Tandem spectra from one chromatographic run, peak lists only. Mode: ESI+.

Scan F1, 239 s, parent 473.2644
strong (>30%): 455.386 437.310 417.166 413.083 391.093
medium (5-30%): 456.305 444.290 429.037 419.320 415.162 377.193 365.108 357.306 249.044

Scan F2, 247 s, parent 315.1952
strong (>30%): 269.155 187.124
medium (5-30%): 297.261 227.211
weak (<5%): 298.214 279.209 273.296 257.097 255.028 242.225 188.116

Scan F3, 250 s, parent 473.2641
strong (>30%): 473.260 455.367 437.386 417.270 415.102 413.205 355.043
medium (5-30%): 429.981 414.380 391.399 384.222 377.006 357.118 122.976

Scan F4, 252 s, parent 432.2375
strong (>30%): 415.338 414.327 396.223
medium (5-30%): 378.319 377.126 373.056
weak (<5%): 420.235 413.118 404.300 389.372 387.394 371.305 368.323 270.304

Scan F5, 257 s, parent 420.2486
strong (>30%): 403.228 402.366 384.181 338.950 198.127
medium (5-30%): 401.736 363.061 362.037 361.021 360.230 334.880 263.093 197.087 140.020

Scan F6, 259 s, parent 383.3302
strong (>30%): 365.309
medium (5-30%): 366.290 355.436 348.354 347.192 339.101 323.065 299.109 257.140 247.205 197.206 175.073 157.124
weak (<5%): 340.981

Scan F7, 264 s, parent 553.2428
strong (>30%): 495.190 439.126 413.156
medium (5-30%): 535.272 461.773 414.163 369.180 313.121 128.954 95.085
weak (<5%): 516.230 392.821 263.087 143.008

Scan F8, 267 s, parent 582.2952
strong (>30%): 495.190 439.128
medium (5-30%): 369.182 313.120 195.042
weak (<5%): 383.065 283.109 181.026

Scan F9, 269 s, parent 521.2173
strong (>30%): 503.459 502.499
medium (5-30%): 463.001 265.270 264.240
weak (<5%): 504.378 494.958 490.534 485.354 465.209 461.224 413.874 391.714 281.253

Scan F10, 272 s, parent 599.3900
strong (>30%): 499.285 467.332 298.149 216.065 184.122
medium (5-30%): 459.223 385.252 302.156
weak (<5%): 581.386 539.194 416.221 202.065 166.078 159.001

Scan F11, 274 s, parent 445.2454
strong (>30%): 427.293 409.324
medium (5-30%): 436.717 429.136 428.202 399.390 391.425 387.018 385.294 363.144 343.053 315.143 241.006 197.167

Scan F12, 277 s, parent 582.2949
strong (>30%): 495.190 439.128
medium (5-30%): 369.182 313.120 195.042
weak (<5%): 283.109 181.026

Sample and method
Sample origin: Homo sapiens
Instrument: LTQ Velos ETD
Study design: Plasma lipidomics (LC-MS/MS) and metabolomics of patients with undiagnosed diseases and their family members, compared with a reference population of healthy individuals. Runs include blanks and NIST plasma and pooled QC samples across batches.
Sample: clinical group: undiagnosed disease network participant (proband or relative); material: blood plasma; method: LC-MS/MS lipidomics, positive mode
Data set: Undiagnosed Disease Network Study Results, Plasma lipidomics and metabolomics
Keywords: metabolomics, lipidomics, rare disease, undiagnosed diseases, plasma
